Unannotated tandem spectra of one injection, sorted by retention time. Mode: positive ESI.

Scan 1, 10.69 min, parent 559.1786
Major [20-100%]:
294.091	266.095	236.074	171.104
Minor [0-20%]:
295.093	237.076	234.058	203.094	174.092	170.096

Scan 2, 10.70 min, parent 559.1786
Major [20-100%]:
294.091	266.095	236.074	171.104
Minor [0-20%]:
237.076	234.058	203.094	174.092	170.096

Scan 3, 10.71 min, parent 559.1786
Major [20-100%]:
294.090	266.096	236.074	171.104
Minor [0-20%]:
295.093	237.077	234.058	203.094	174.091	170.096

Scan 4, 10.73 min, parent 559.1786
Major [20-100%]:
294.090	266.096	236.074	171.104
Minor [0-20%]:
295.093	237.076	234.058	203.094	174.091	170.096

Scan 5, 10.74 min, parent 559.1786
Major [20-100%]:
294.090	266.096	236.074	171.104
Minor [0-20%]:
295.093	237.077	234.058	203.094	174.091	170.096

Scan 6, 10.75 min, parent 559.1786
Major [20-100%]:
294.090	266.096	236.074	171.104
Minor [0-20%]:
237.076	234.058	203.094	174.091	170.096	160.075

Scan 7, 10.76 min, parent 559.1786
Major [20-100%]:
294.090	266.096	236.074	171.104
Minor [0-20%]:
295.094	237.076	203.094	174.091	170.096

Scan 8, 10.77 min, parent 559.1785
Major [20-100%]:
294.090	266.096	236.074	171.104
Minor [0-20%]:
295.093	237.077	234.058	203.094	174.091	170.096

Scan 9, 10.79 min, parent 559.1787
Major [20-100%]:
294.090	266.096	236.074	171.104
Minor [0-20%]:
295.093	237.076	234.058	203.094	174.091	170.096

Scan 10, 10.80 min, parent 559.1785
Major [20-100%]:
294.090	266.095	236.074	171.104
Minor [0-20%]:
237.076	234.058	203.094	174.091	170.097	160.076

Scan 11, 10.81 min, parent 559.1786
Major [20-100%]:
294.090	236.074	171.104
Minor [0-20%]:
295.091	266.095	234.057	203.094	174.091	170.096

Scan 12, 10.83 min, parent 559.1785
Major [20-100%]:
294.090	236.074	171.104
Minor [0-20%]:
295.094	266.095	237.077	234.058	203.094	174.091	170.097

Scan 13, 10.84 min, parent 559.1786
Major [20-100%]:
294.090	266.095	236.074	171.104
Minor [0-20%]:
295.093	237.078	234.058	203.094	174.091	170.096

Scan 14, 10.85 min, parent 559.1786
Major [20-100%]:
294.090	266.095	236.074	171.104
Minor [0-20%]:
237.076	234.057	203.094	174.091	170.096	160.076

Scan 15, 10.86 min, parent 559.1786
Major [20-100%]:
294.090	266.095	236.074	171.104
Minor [0-20%]:
237.078	234.058	203.094	174.091	170.096	160.075

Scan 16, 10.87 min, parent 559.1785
Major [20-100%]:
294.090	266.096	236.074	171.104
Minor [0-20%]:
295.092	237.077	234.058	203.094	174.091	170.096

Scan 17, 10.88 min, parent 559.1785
Major [20-100%]:
294.090	266.095	236.074	171.104
Minor [0-20%]:
295.093	237.077	234.058	203.094	174.091	170.096

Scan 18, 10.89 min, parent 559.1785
Major [20-100%]:
294.090	236.074	171.104
Minor [0-20%]:
295.093	266.096	237.077	203.094	174.091	170.096

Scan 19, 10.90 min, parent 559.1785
Major [20-100%]:
294.090	266.095	236.074	171.104
Minor [0-20%]:
237.077	234.058	203.094	174.092	170.096

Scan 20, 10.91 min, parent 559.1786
Major [20-100%]:
294.090	266.096	236.074	171.104
Minor [0-20%]:
295.093	237.076	203.094	174.091	170.096

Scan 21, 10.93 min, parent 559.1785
Major [20-100%]:
294.090	266.095	236.074	171.104
Minor [0-20%]:
295.092	237.077	234.058	203.094	174.091	170.096

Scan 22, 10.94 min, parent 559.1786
Major [20-100%]:
294.090	266.096	236.074	171.104
Minor [0-20%]:
237.077	234.058	203.094	174.091	170.096	160.075

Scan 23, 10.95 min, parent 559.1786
Major [20-100%]:
294.090	236.074	171.104
Minor [0-20%]:
295.093	266.096	237.077	203.094	174.092	170.096

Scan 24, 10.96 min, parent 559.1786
Major [20-100%]:
294.090	266.095	236.074	171.104
Minor [0-20%]:
295.094	237.076	234.059	203.094	174.091	170.096

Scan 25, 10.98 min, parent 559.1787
Major [20-100%]:
294.090	266.095	236.074	171.104
Minor [0-20%]:
237.077	234.057	203.094	174.092	170.096

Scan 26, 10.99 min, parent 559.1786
Major [20-100%]:
294.090	266.096	236.074	171.104
Minor [0-20%]:
295.093	234.058	203.094	174.091	170.096

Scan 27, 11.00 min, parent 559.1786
Major [20-100%]:
294.091	266.096	236.074	203.094	171.104
Minor [0-20%]:
295.095	237.077	234.058	174.091	170.096

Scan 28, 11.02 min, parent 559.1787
Major [20-100%]:
294.090	266.096	236.074	203.094	171.104
Minor [0-20%]:
295.092	237.076	234.057	174.091	170.097

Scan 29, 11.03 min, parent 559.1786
Major [20-100%]:
294.091	266.096	236.074	203.094	171.104
Minor [0-20%]:
295.095	237.077	234.058	174.091	170.096

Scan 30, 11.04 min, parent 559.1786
Major [20-100%]:
294.090	266.095	236.074	171.104
Minor [0-20%]:
237.077	234.058	203.094	174.091	170.096	160.075

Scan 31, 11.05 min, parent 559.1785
Major [20-100%]:
294.090	266.095	236.074	171.104
Minor [0-20%]:
295.094	237.078	234.058	203.094	174.091	170.097

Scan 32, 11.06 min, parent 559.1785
Major [20-100%]:
294.091	266.095	236.074	171.104
Minor [0-20%]:
295.093	237.078	234.058	203.094	174.091	170.097

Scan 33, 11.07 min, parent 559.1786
Major [20-100%]:
294.091	266.096	236.074	171.104
Minor [0-20%]:
295.093	237.077	234.058	203.094	174.092	170.096

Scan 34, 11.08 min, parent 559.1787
Major [20-100%]:
294.090	266.095	236.074	171.104
Minor [0-20%]:
295.093	237.077	234.057	203.094	174.091	170.096

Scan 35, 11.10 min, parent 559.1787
Major [20-100%]:
294.090	266.095	236.074	171.104
Minor [0-20%]:
295.093	237.077	203.094	174.091	170.096	160.075

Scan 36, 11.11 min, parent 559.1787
Major [20-100%]:
294.090	266.096	236.074	171.104
Minor [0-20%]:
237.076	234.058	203.094	174.091	170.096

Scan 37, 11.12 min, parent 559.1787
Major [20-100%]:
294.090	266.095	236.074	171.104
Minor [0-20%]:
295.092	237.076	234.058	203.094	174.091	170.096

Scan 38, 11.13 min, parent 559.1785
Major [20-100%]:
294.090	266.096	236.074	171.104
Minor [0-20%]:
237.076	234.058	203.094	174.091	170.096	160.076

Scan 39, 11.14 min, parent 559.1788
Major [20-100%]:
294.090	236.074	171.104
Minor [0-20%]:
295.093	266.096	237.077	234.058	203.094	174.091	170.096

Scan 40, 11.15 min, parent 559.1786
Major [20-100%]:
294.090	266.096	236.074	203.094	171.104
Minor [0-20%]:
237.076	234.057	174.091	170.096	160.075

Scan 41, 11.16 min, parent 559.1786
Major [20-100%]:
294.090	266.095	236.074	171.104
Minor [0-20%]:
295.093	237.076	234.058	203.094	174.091	170.096

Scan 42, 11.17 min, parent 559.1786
Major [20-100%]:
294.090	266.095	236.074	171.104
Minor [0-20%]:
295.093	237.077	234.058	203.094	174.091	170.097

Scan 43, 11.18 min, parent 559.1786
Major [20-100%]:
294.090	266.095	236.074	171.104
Minor [0-20%]:
295.093	237.077	234.058	203.094	174.091	170.096

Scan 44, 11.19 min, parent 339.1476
Major [20-100%]:
294.091	203.094	171.104
Minor [0-20%]:
236.074	234.059	175.957	174.091	170.096	101.003	53.054

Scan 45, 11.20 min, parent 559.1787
Major [20-100%]:
294.090	236.074	171.104
Minor [0-20%]:
295.094	266.095	237.077	234.058	203.094	174.091	170.096

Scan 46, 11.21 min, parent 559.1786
Major [20-100%]:
294.090	266.095	236.074	171.104
Minor [0-20%]:
295.093	237.077	234.058	203.094	174.091	170.096

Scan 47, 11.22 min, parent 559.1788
Major [20-100%]:
294.090	266.095	236.074	203.094	171.104
Minor [0-20%]:
237.077	234.058	174.091	170.096

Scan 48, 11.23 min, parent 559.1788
Major [20-100%]:
294.090	236.074	171.104
Minor [0-20%]:
266.095	237.076	234.057	203.093	174.091	170.097

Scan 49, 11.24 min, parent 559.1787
Major [20-100%]:
294.090	266.096	236.074	171.104
Minor [0-20%]:
295.093	234.058	203.094	174.091	170.096	160.075

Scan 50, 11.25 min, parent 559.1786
Major [20-100%]:
294.090	266.095	236.074	171.104
Minor [0-20%]:
237.076	234.057	203.094	174.091	170.096

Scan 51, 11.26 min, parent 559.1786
Major [20-100%]:
294.091	266.096	236.074	171.104
Minor [0-20%]:
295.093	234.058	203.094	174.091	170.096

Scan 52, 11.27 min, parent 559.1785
Major [20-100%]:
294.090	266.095	236.074	171.104
Minor [0-20%]:
295.093	237.077	234.058	203.094	174.091	170.096

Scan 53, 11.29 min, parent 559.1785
Major [20-100%]:
294.090	266.096	236.074	171.104
Minor [0-20%]:
295.092	237.077	234.057	203.094	174.091	170.096

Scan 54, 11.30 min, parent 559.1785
Major [20-100%]:
294.090	236.074	171.104
Minor [0-20%]:
295.092	266.095	237.077	234.058	203.094	174.091	170.096

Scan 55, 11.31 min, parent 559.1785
Major [20-100%]:
294.090	236.074	171.104
Minor [0-20%]:
295.093	266.095	237.077	234.057	203.094	174.092	170.096

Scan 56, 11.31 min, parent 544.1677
Major [20-100%]:
294.091	251.085	171.104
Minor [0-20%]:
252.087	236.057	234.059	203.094	174.091	170.096

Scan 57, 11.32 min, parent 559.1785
Major [20-100%]:
294.090	236.074	171.104
Minor [0-20%]:
295.093	266.096	237.075	203.094	174.092	170.097

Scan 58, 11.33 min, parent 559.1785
Major [20-100%]:
294.090	266.095	236.074	171.104
Minor [0-20%]:
295.094	237.078	203.094	174.092	170.097

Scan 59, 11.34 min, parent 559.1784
Major [20-100%]:
294.091	266.095	236.074	171.104
Minor [0-20%]:
234.057	203.094	174.091	170.097

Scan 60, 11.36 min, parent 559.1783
Major [20-100%]:
294.090	266.096	236.074	171.104
Minor [0-20%]:
295.092	237.076	234.058	203.094	174.092	170.096

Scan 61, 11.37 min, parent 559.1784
Major [20-100%]:
294.090	266.096	236.074	171.104
Minor [0-20%]:
295.092	237.077	234.057	203.094	174.091	170.096

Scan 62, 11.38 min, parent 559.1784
Major [20-100%]:
294.091	266.096	236.074	171.104
Minor [0-20%]:
295.094	237.077	234.058	203.094	174.092	170.097

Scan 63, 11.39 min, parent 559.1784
Major [20-100%]:
294.090	266.095	236.074	171.104
Minor [0-20%]:
237.077	234.058	203.094	174.091	170.096	160.076

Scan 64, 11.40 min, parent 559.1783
Major [20-100%]:
294.091	236.074	171.104
Minor [0-20%]:
266.095	250.075	237.077	234.058	203.094	174.091	170.097

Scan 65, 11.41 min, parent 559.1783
Major [20-100%]:
294.090	266.096	236.074	171.104
Minor [0-20%]:
250.076	237.077	203.094	174.091	172.108	170.096

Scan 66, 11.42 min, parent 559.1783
Major [20-100%]:
294.090	266.095	236.074	171.104
Minor [0-20%]:
295.094	237.077	203.094	174.091	170.096	160.076

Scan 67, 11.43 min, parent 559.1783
Major [20-100%]:
294.090	266.096	236.074	203.094	171.104
Minor [0-20%]:
295.092	237.076	234.057	174.091	170.096

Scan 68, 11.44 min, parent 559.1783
Major [20-100%]:
294.090	266.096	236.074	171.104
Minor [0-20%]:
295.093	237.076	234.058	203.094	174.092	170.097

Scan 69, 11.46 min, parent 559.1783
Major [20-100%]:
294.090	266.096	236.074	171.104
Minor [0-20%]:
295.095	237.076	236.049	203.094	174.091	170.097

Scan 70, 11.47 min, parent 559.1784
Major [20-100%]:
294.090	266.095	236.074	171.104
Minor [0-20%]:
234.058	203.094	174.092	170.096

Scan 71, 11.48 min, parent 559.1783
Major [20-100%]:
294.090	266.095	236.074	171.104
Minor [0-20%]:
237.076	234.058	203.094	174.091	170.096	160.076

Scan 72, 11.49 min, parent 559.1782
Major [20-100%]:
294.090	236.074	171.104
Minor [0-20%]:
266.096	237.076	203.094	174.091	172.107	170.096

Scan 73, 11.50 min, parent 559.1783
Major [20-100%]:
294.090	236.074	171.104
Minor [0-20%]:
295.093	266.095	237.077	203.094	174.091	170.096	160.076

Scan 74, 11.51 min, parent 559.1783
Major [20-100%]:
294.090	266.095	236.074	171.104
Minor [0-20%]:
237.077	203.094	174.092	170.096	160.075

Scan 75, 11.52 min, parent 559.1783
Major [20-100%]:
294.090	266.095	236.074	171.104
Minor [0-20%]:
237.077	234.058	203.094	174.091	170.096

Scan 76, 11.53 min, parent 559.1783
Major [20-100%]:
294.090	266.096	236.074	171.104
Minor [0-20%]:
295.093	237.076	234.057	203.094	174.091	170.096

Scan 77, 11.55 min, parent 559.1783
Major [20-100%]:
294.090	266.096	236.074	171.104
Minor [0-20%]:
237.077	234.056	203.094	174.091	170.096

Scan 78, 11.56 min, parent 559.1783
Major [20-100%]:
294.090	236.074	171.104
Minor [0-20%]:
295.092	266.095	237.078	234.058	203.094	174.091	170.096

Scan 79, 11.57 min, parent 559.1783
Major [20-100%]:
294.090	236.074	171.104
Minor [0-20%]:
295.093	266.096	237.077	203.094	174.091	170.097

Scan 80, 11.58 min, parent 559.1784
Major [20-100%]:
294.090	236.074	171.104
Minor [0-20%]:
266.096	237.076	234.058	203.094	174.091	170.096

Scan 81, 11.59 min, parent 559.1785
Major [20-100%]:
294.090	266.096	236.074	171.104
Minor [0-20%]:
295.092	237.076	234.057	203.094	174.091	170.096

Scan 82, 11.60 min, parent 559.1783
Major [20-100%]:
294.090	266.095	236.074	171.104
Minor [0-20%]:
295.094	237.076	234.058	203.094	174.091	170.096

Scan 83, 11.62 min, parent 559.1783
Major [20-100%]:
294.090	266.096	236.074	171.104
Minor [0-20%]:
237.076	234.058	203.094	174.091	170.096	160.076

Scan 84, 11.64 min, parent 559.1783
Major [20-100%]:
294.090	236.074	171.104
Minor [0-20%]:
266.095	237.077	203.094	174.091	170.096

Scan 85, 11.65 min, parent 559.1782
Major [20-100%]:
294.090	266.095	236.074	171.104
Minor [0-20%]:
295.093	237.076	234.058	203.094	174.091	170.096

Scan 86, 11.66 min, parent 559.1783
Major [20-100%]:
294.090	236.074	171.104
Minor [0-20%]:
266.095	237.077	234.057	203.094	174.091	170.096	160.075

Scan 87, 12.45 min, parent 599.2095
Major [20-100%]:
308.106	292.111	236.074	174.091	171.104	170.096
Minor [0-20%]:
293.112	291.104	234.058	203.094

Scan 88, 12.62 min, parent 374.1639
Major [20-100%]:
374.164	185.107	140.106
Minor [0-20%]:
249.069	186.111	126.103	125.082	84.056

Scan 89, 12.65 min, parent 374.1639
Major [20-100%]:
374.164	185.107	140.106
Minor [0-20%]:
249.069	186.111	126.103	125.082

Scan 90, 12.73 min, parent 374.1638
Major [20-100%]:
374.164	185.107	140.106
Minor [0-20%]:
249.069	186.111	126.103	125.082	84.056

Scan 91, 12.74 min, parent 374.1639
Major [20-100%]:
374.164	185.107	140.106
Minor [0-20%]:
249.069	186.111	126.103	125.082	84.056

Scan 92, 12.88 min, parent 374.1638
Major [20-100%]:
374.164	185.107	140.106
Minor [0-20%]:
249.069	186.111	126.103	125.082	84.056

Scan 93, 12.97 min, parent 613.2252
Major [20-100%]:
292.111	236.074	171.104	170.096
Minor [0-20%]:
322.122	293.114	237.077	234.058	203.094	174.091

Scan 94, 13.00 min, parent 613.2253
Major [20-100%]:
292.111	236.074	171.104	170.096
Minor [0-20%]:
322.122	277.087	237.077	234.058	203.094	174.091

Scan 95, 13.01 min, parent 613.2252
Major [20-100%]:
322.122	292.111	236.074	171.104	170.096
Minor [0-20%]:
277.088	237.077	234.058	203.094	174.091

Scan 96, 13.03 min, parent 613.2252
Major [20-100%]:
292.111	236.074	171.104	170.096
Minor [0-20%]:
322.121	293.114	237.077	234.058	203.094	174.091

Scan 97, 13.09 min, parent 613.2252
Major [20-100%]:
292.111	236.074	171.104	170.096
Minor [0-20%]:
322.122	277.087	237.077	234.058	203.094	174.091

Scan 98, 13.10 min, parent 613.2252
Major [20-100%]:
292.111	236.074	171.104	170.096
Minor [0-20%]:
322.122	293.115	237.076	234.058	203.094	174.091

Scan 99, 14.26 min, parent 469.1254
Major [20-100%]:
404.155	389.131	387.154	372.130	371.121	359.157	343.102	342.094	338.178	308.142

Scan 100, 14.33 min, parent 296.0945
Major [20-100%]:
296.095	268.064	253.040
Minor [0-20%]:
281.072	269.067	172.107	171.104

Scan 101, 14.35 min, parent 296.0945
Major [20-100%]:
296.095	268.063	253.040
Minor [0-20%]:
269.067	172.108	171.104

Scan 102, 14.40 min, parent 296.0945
Major [20-100%]:
296.095	268.064	253.040
Minor [0-20%]:
281.071	269.067	172.108	171.104

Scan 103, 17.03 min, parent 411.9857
Major [20-100%]:
203.094	171.104
Minor [0-20%]:
411.986	236.074	204.098	175.099	174.091	172.108	160.076	132.081

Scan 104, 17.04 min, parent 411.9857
Major [20-100%]:
203.094	174.091	171.104
Minor [0-20%]:
411.986	236.074	204.097	175.098	172.108	160.076	132.081

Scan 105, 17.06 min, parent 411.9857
Major [20-100%]:
203.094	174.091	171.104
Minor [0-20%]:
411.986	204.097	175.098	172.108	160.076	156.081	132.081

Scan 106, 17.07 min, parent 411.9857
Major [20-100%]:
203.094	174.091	171.104
Minor [0-20%]:
411.986	236.074	204.097	175.098	172.108	160.076	132.081

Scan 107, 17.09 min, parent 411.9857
Major [20-100%]:
203.094	171.104
Minor [0-20%]:
411.986	204.097	175.098	174.091	172.108	160.076	156.081	132.081

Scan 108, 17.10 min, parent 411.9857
Major [20-100%]:
203.094	171.104
Minor [0-20%]:
411.986	204.098	175.098	174.091	172.108	160.076	156.081	132.081

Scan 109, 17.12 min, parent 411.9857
Major [20-100%]:
203.094	174.091	171.104
Minor [0-20%]:
411.986	204.098	175.098	172.108	160.076	156.081	132.081

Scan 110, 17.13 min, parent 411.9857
Major [20-100%]:
203.094	171.104
Minor [0-20%]:
411.986	204.097	175.098	174.091	172.108	160.076	156.081	132.081

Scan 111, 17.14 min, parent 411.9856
Major [20-100%]:
203.094	174.091	171.104
Minor [0-20%]:
411.986	204.097	175.099	172.107	160.076	156.080	132.081

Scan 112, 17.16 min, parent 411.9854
Major [20-100%]:
203.094	171.104
Minor [0-20%]:
411.986	236.074	204.098	175.098	174.091	172.108	160.076	132.081

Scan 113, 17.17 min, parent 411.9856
Major [20-100%]:
203.094	174.091	171.104
Minor [0-20%]:
411.986	204.097	175.098	172.108	160.076	156.081	132.081

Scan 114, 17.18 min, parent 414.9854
Major [20-100%]:
203.094	174.091	172.108	171.104
Minor [0-20%]:
236.074	204.097	175.097	160.076	156.081	132.081

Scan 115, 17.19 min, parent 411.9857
Major [20-100%]:
203.094	171.104
Minor [0-20%]:
411.987	236.074	204.097	175.098	174.091	172.108	160.076	132.081

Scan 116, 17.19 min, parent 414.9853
Major [20-100%]:
203.094	172.108	171.104
Minor [0-20%]:
236.074	204.097	175.097	174.091	160.076	156.081	132.081

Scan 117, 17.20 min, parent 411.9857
Major [20-100%]:
203.094	174.091	171.104
Minor [0-20%]:
411.986	204.097	175.098	172.108	160.076	156.081	132.081

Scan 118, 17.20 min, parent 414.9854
Major [20-100%]:
203.094	174.091	172.108	171.104
Minor [0-20%]:
236.074	204.097	175.097	160.076	156.080	132.081

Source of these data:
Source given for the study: environmental samples
Sample: method: carbonyl derivatization
Project: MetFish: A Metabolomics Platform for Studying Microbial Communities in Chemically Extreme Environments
